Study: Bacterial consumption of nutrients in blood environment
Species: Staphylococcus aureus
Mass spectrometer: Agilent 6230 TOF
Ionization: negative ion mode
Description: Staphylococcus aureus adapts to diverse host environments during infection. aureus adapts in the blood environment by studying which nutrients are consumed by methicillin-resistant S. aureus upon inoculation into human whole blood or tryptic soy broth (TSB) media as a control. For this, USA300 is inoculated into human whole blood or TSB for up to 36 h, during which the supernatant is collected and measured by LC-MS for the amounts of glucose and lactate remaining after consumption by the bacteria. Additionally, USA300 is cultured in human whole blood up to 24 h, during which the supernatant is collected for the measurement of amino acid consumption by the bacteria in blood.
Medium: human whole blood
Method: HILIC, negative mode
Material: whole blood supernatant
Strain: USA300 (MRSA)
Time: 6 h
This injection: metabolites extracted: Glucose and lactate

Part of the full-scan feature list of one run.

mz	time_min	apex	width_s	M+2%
235.033	13.83	6.5e3	54	-
362.911	13.84	7.4e3	8	-
460.872	13.86	6.2e3	7	-
472.851	13.86	6.2e3	59	-
258.924	13.91	7.4e3	14	-
498.842	13.91	6.2e3	4	-
198.964	13.94	7.7e3	9	-
235.951	13.94	6.7e3	9	-
294.888	13.94	6.1e3	26	-
456.860	13.96	6.9e3	62	-
262.926	13.96	6.7e3	6	-
232.923	13.98	1.8e4	48	-
368.898	13.98	8.1e3	22	-
296.938	13.98	6.5e3	25	-
1037.992	13.99	8.9e3	10	-
300.914	14.01	1.2e4	14	-
388.884	14.03	9.0e3	103	-
1021.588	14.06	1.2e4	10	-
1065.927	14.06	7.5e3	125	-
400.901	14.08	7.5e3	38	-
446.896	14.08	7.3e3	5	-
206.962	14.08	6.0e3	13	-
290.939	14.09	1.1e4	53	-
326.913	14.09	7.2e3	10	-
430.864	14.09	6.4e3	24	-
235.033	14.11	6.8e3	51	-
374.905	14.13	6.6e3	21	-
194.963	14.14	1.8e4	16	-
186.970	14.14	7.3e3	34	-
398.897	14.14	6.7e3	43	-
514.869	14.14	6.7e3	5	-
255.957	14.16	8.8e3	78	-
570.836	14.16	6.7e3	27	-
392.896	14.18	6.7e3	41	-
216.020	14.18	6.5e3	10	-
178.953	14.19	1.5e4	79	-
308.925	14.19	6.1e3	30	-
560.827	14.21	6.1e3	15	-
476.857	14.21	6.0e3	31	-
111.860	14.23	1.4e4	14	-
408.895	14.23	8.5e3	104	-
266.936	14.24	7.0e3	27	-
340.921	14.24	6.3e3	7	-
135.969	14.26	1.0e4	4	-
514.864	14.28	6.0e3	20	-
424.891	14.28	6.0e3	6	-
656.880	14.33	1.0e4	83	-
356.916	14.34	9.7e3	25	-
482.867	14.34	9.2e3	86	-
544.836	14.34	6.9e3	26	-
290.935	14.36	9.7e3	9	-
340.923	14.36	7.7e3	16	-
235.951	14.38	8.1e3	19	-
135.971	14.41	9.5e3	67	-
171.064	14.41	8.2e3	185	-
235.947	14.41	6.6e3	7	-
240.939	14.41	6.0e3	8	-
194.960	14.43	1.8e4	9	-
262.923	14.43	7.4e3	67	-
216.020	14.43	7.2e3	17	-
203.965	14.43	6.0e3	58	-
1035.813	14.44	8.5e3	11	-
156.008	14.44	5.9e3	7	-
194.964	14.46	1.9e4	15	-
400.902	14.46	7.5e3	62	-
474.858	14.47	6.4e3	47	-
502.850	14.47	5.9e3	67	-
90.134	14.52	1.6e4	8	-
89.023	14.54	7.3e3	178	-
111.861	14.57	1.4e4	16	-
196.949	14.57	9.8e3	61	-
186.971	14.57	7.2e3	13	-
514.874	14.57	6.4e3	8	-
410.889	14.57	6.4e3	38	-
476.858	14.57	6.3e3	28	-
326.906	14.59	7.5e3	268	-
240.942	14.59	6.7e3	11	-
364.916	14.59	6.0e3	15	-
302.910	14.61	7.1e3	36	-
340.924	14.62	7.3e3	31	-
1023.580	14.62	6.1e3	13	-
116.927	14.64	6.2e3	51	-
213.021	14.66	9.0e3	86	-
284.932	14.66	6.8e3	14	-
324.919	14.66	6.0e3	36	-
232.922	14.67	1.7e4	19	-
528.845	14.69	5.9e3	48	-
186.967	14.72	6.5e3	15	-
90.129	14.74	1.6e4	6	-
91.569	14.74	8.2e3	9	-
281.006	14.74	6.8e3	18	-
524.839	14.74	5.9e3	78	-
436.874	14.76	6.4e3	158	-
111.867	14.77	1.3e4	10	-
222.950	14.77	7.2e3	28	-
1022.574	14.79	9.4e3	10	-
194.960	14.81	1.7e4	10	-
258.925	14.82	6.5e3	24	-
156.963	14.82	6.2e3	94	-
290.937	14.84	9.2e3	39	-
216.019	14.84	6.5e3	58	-
544.838	14.84	6.3e3	30	-
235.950	14.86	8.0e3	46	-
294.946	14.87	6.5e3	10	-
516.829	14.87	6.0e3	10	-
94.011	14.87	5.9e3	45	-
250.961	14.89	9.3e3	20	-
284.927	14.89	6.8e3	8	-
566.828	14.89	6.6e3	64	-
434.871	14.91	5.9e3	38	-
392.892	14.92	7.1e3	14	-
137.000	14.96	7.6e3	13	-
362.910	14.96	7.4e3	13	-
250.963	14.99	6.2e3	4	-
232.921	15.01	1.8e4	16	-
194.964	15.01	1.8e4	11	-
258.920	15.01	6.8e3	9	-
175.964	15.01	6.8e3	8	-
281.006	15.02	6.2e3	13	-
364.917	15.02	6.1e3	7	-
446.898	15.04	7.2e3	9	-
111.867	15.07	1.3e4	6	-
157.008	15.09	1.9e4	168	-
346.899	15.09	6.0e3	34	-
466.876	15.11	6.1e3	9	-
508.866	15.12	7.5e3	112	-
392.897	15.12	6.3e3	10	-
300.910	15.14	1.4e4	107	-
190.932	15.14	6.0e3	13	-
194.962	15.16	2.0e4	14	-
294.888	15.17	6.4e3	11	-
284.932	15.17	6.2e3	19	-
364.923	15.19	7.0e3	12	-
258.923	15.19	6.8e3	33	-
308.926	15.21	6.1e3	8	-
129.975	15.24	2.3e4	153	-
302.911	15.24	7.4e3	48	-
514.873	15.26	6.9e3	18	-
296.940	15.26	6.4e3	9	-
137.004	15.27	9.6e3	24	-
136.863	15.27	8.3e3	90	-
446.889	15.27	6.6e3	32	-
1038.003	15.29	9.1e3	23	-
111.865	15.31	1.3e4	5	-
302.906	15.31	6.0e3	9	-
398.893	15.32	6.2e3	7	-
446.897	15.34	7.5e3	4	-
374.910	15.37	6.1e3	15	-
392.894	15.39	6.8e3	10	-
502.851	15.39	6.3e3	10	-
388.882	15.41	7.5e3	18	-
400.905	15.41	6.9e3	15	-
1035.798	15.42	9.3e3	9	-
281.006	15.42	6.1e3	16	-
90.135	15.44	1.6e4	18	-
116.927	15.44	6.9e3	6	-
324.913	15.44	6.3e3	9	-
410.890	15.46	6.6e3	39	-
194.960	15.49	1.8e4	15	-
528.848	15.49	6.2e3	21	-
128.969	15.54	1.4e4	12	-
446.893	15.54	7.8e3	15	-
181.974	15.54	6.1e3	17	-
498.843	15.54	6.0e3	34	-
550.848	15.56	7.3e3	112	-
232.921	15.59	1.8e4	35	-
137.004	15.61	7.9e3	16	-
482.868	15.62	8.8e3	71	-
476.855	15.64	7.6e3	30	-
340.921	15.66	7.6e3	64	-
544.836	15.66	7.5e3	96	-
434.871	15.66	7.2e3	29	-
476.856	15.66	7.0e3	45	-
456.861	15.66	6.2e3	70	-
356.916	15.67	1.1e4	85	-
414.884	15.69	1.2e4	116	-
460.870	15.69	7.0e3	52	-
474.862	15.69	6.2e3	30	-
440.883	15.71	1.1e4	263	-
160.976	15.71	1.0e4	11	-
258.921	15.71	9.1e3	16	-
294.948	15.72	8.1e3	56	-
240.936	15.72	6.5e3	39	-
90.130	15.74	1.6e4	16	-
294.890	15.74	8.1e3	32	-
398.901	15.74	7.7e3	96	-
366.916	15.74	7.4e3	21	-
234.913	15.76	8.0e3	126	-
502.852	15.77	7.5e3	22	-
438.876	15.77	7.0e3	30	-
234.917	15.77	6.8e3	13	-
484.864	15.77	6.7e3	14	-
550.845	15.77	6.3e3	18	-
500.855	15.77	6.3e3	30	-
388.885	15.79	9.9e3	253	-
160.974	15.79	9.7e3	69	-
508.859	15.79	7.1e3	15	-
422.863	15.82	6.0e3	39	-
528.846	15.84	7.3e3	16	-
289.944	15.84	6.4e3	20	-
1021.630	15.86	1.2e4	7	-
290.935	15.86	1.0e4	29	-
168.980	15.86	7.6e3	76	-
231.955	15.89	8.1e3	192	-
452.865	15.89	6.6e3	32	-
407.902	15.89	6.1e3	17	-
222.947	15.89	5.9e3	22	-
424.885	15.89	5.9e3	15	-
111.867	15.91	1.2e4	15	-
186.972	15.91	8.3e3	34	-
258.924	15.92	7.5e3	5	-
438.880	15.92	7.2e3	11	-
462.862	15.92	6.5e3	16	-
454.851	15.92	6.4e3	16	-
300.912	15.94	1.4e4	7	-
274.949	15.94	1.0e4	4	-
524.835	15.94	6.6e3	38	-
209.965	15.96	1.7e4	29	-
306.927	15.96	1.1e4	114	-
175.964	15.96	9.1e3	47	-
532.832	15.96	6.7e3	77	-
312.910	15.96	6.4e3	16	-
206.958	15.97	8.1e3	67	-
476.850	15.99	6.0e3	9	-
486.860	15.99	6.0e3	7	-
205.960	16.01	8.6e3	98	-
444.888	16.01	6.4e3	17	-
196.955	16.02	1.2e4	18	-
322.923	16.02	7.1e3	7	-
407.899	16.02	6.0e3	58	-
240.934	16.04	9.0e3	13	-
362.931	16.04	8.1e3	33	-
400.897	16.04	7.2e3	18	-
432.864	16.04	6.7e3	11	-
290.937	16.06	1.1e4	33	-
262.927	16.06	1.1e4	55	-
1037.999	16.07	8.4e3	28	-
484.872	16.07	6.8e3	34	-
464.849	16.07	6.5e3	91	-
276.928	16.11	5.9e3	14	-
362.880	16.12	1.3e4	46	-
400.901	16.14	8.3e3	41	-
338.902	16.14	7.6e3	54	-
63.984	16.16	1.0e4	261	-
498.838	16.16	6.4e3	15	-
274.949	16.17	1.0e4	11	-
211.964	16.17	8.9e3	5	-
289.944	16.17	8.5e3	9	-
322.920	16.17	8.2e3	7	-
312.907	16.17	6.9e3	12	-
436.873	16.17	6.4e3	18	-
398.904	16.17	6.4e3	11	-
306.924	16.19	1.1e4	11	-
1038.009	16.19	8.2e3	11	-
90.132	16.21	1.5e4	10	-
175.966	16.21	8.2e3	16	-
466.867	16.21	6.8e3	9	-
284.941	16.21	6.5e3	9	-
356.914	16.22	1.0e4	87	-
446.884	16.22	6.5e3	9	-
368.896	16.24	1.1e4	130	-
482.862	16.24	6.7e3	32	-
98.967	16.27	9.9e3	154	-
289.940	16.27	6.7e3	11	-
283.002	16.27	6.0e3	15	-
352.917	16.29	6.7e3	29	-
522.828	16.29	6.6e3	15	-
322.918	16.31	8.2e3	22	-
550.851	16.31	7.4e3	23	-
236.949	16.31	6.2e3	18	-
190.928	16.32	7.7e3	9	-
354.918	16.32	6.8e3	14	-
209.959	16.34	1.8e4	41	-
436.875	16.34	6.9e3	64	-
424.887	16.34	6.3e3	41	-
506.859	16.34	6.2e3	22	-
281.006	16.36	9.8e3	10	-
306.927	16.36	9.2e3	12	-
438.876	16.36	8.0e3	52	-
374.905	16.36	7.4e3	126	-
452.861	16.39	7.9e3	32	-
116.928	16.39	6.8e3	65	-
472.881	16.41	7.5e3	9	-
284.939	16.41	6.8e3	14	-
1021.642	16.42	1.2e4	11	-
168.980	16.42	8.7e3	62	-
434.869	16.42	6.3e3	32	-
407.900	16.42	6.2e3	51	-
466.874	16.44	6.8e3	28	-
500.848	16.44	6.3e3	38	-
351.927	16.44	6.0e3	52	-
294.947	16.46	7.0e3	11	-
175.965	16.46	7.0e3	10	-
360.888	16.46	6.6e3	4	-
472.883	16.47	8.1e3	8	-
446.881	16.49	6.5e3	16	-
1037.999	16.52	8.5e3	17	-
400.899	16.52	6.3e3	25	-
474.864	16.52	6.2e3	26	-
212.958	16.54	1.2e4	47	-
190.931	16.54	7.9e3	75	-
354.914	16.54	6.4e3	8	-
428.899	16.56	1.0e4	52	-
236.946	16.56	6.3e3	28	-
128.968	16.57	1.7e4	68	-
300.911	16.57	1.5e4	47	-
252.939	16.57	6.9e3	40	-
360.884	16.57	6.1e3	15	-
122.975	16.57	6.0e3	127	-
196.951	16.59	1.1e4	109	-
278.925	16.62	1.3e4	52	-
362.934	16.62	9.2e3	19	-
234.917	16.62	8.2e3	68	-
289.943	16.62	7.7e3	27	-
462.849	16.62	6.0e3	15	-
500.857	16.62	6.0e3	9	-
175.969	16.64	6.0e3	7	-
412.907	16.66	9.6e3	60	-
566.852	16.67	5.9e3	10	-
1021.616	16.71	1.3e4	12	-
160.972	16.71	9.0e3	6	-
240.930	16.71	8.9e3	24	-
338.903	16.71	6.7e3	18	-
290.933	16.72	9.0e3	13	-
258.920	16.74	9.3e3	91	-
294.948	16.76	7.4e3	13	-
374.907	16.76	7.0e3	10	-
211.961	16.79	8.4e3	21	-
460.869	16.79	7.4e3	64	-
283.002	16.79	7.0e3	121	-
284.942	16.79	6.9e3	10	-
436.878	16.79	6.6e3	11	-
500.853	16.79	6.5e3	7	-
528.844	16.79	6.4e3	19	-
448.863	16.79	6.1e3	9	-
338.898	16.79	6.1e3	6	-
212.954	16.81	1.1e4	18	-
196.954	16.82	1.0e4	14	-
476.856	16.82	6.1e3	37	-
466.870	16.84	7.2e3	32	-
422.866	16.84	6.0e3	30	-
342.991	16.84	6.0e3	8	-
175.965	16.86	8.0e3	15	-
308.922	16.87	8.5e3	180	-
566.845	16.87	5.9e3	7	-
444.888	16.89	7.3e3	30	-
550.851	16.89	7.0e3	8	-
206.956	16.91	6.6e3	8	-
414.886	16.92	9.2e3	163	-
490.863	16.92	6.5e3	29	-
290.936	16.94	1.0e4	26	-
281.005	16.96	9.5e3	11	-
524.832	16.96	6.7e3	48	-
486.866	16.96	6.5e3	51	-
1021.615	16.97	1.3e4	8	-
498.845	16.97	6.2e3	19	-
360.885	16.97	6.0e3	11	-
212.953	16.99	1.1e4	7	-
456.867	16.99	6.4e3	21	-
274.948	17.01	1.2e4	56	-
362.930	17.01	9.2e3	10	-
322.919	17.01	6.6e3	16	-
116.928	17.02	6.0e3	30	-
209.958	17.04	1.8e4	61	-
368.898	17.06	1.2e4	85	-
1038.002	17.06	8.7e3	26	-
89.023	17.06	6.1e3	191	-
524.831	17.07	6.0e3	12	-
656.880	17.11	9.5e3	529	-
521.892	17.11	6.4e3	6	-
454.856	17.11	6.3e3	30	-
137.006	17.12	7.9e3	135	-
352.912	17.14	7.3e3	29	-
338.901	17.14	6.7e3	31	-
276.921	17.14	6.5e3	19	-
486.868	17.16	6.0e3	6	-
466.875	17.17	7.2e3	25	-
212.958	17.19	1.1e4	40	-
211.962	17.19	9.7e3	8	-
240.933	17.19	9.1e3	22	-
252.939	17.19	6.6e3	4	-
452.860	17.19	6.3e3	30	-
354.919	17.21	8.3e3	58	-
290.932	17.21	7.9e3	18	-
446.879	17.22	7.0e3	37	-
322.922	17.24	8.2e3	48	-
462.858	17.24	6.5e3	8	-
90.128	17.26	1.5e4	14	-
281.006	17.26	8.7e3	8	-
236.950	17.26	7.3e3	20	-
362.933	17.27	7.6e3	10	-
236.945	17.27	6.6e3	9	-
444.885	17.29	7.3e3	31	-
274.949	17.31	1.2e4	47	-
346.911	17.31	1.0e4	9	-
474.870	17.31	6.1e3	27	-
506.864	17.34	7.4e3	71	-
312.908	17.34	7.4e3	66	-
422.857	17.34	6.1e3	12	-
175.963	17.36	7.1e3	29	-
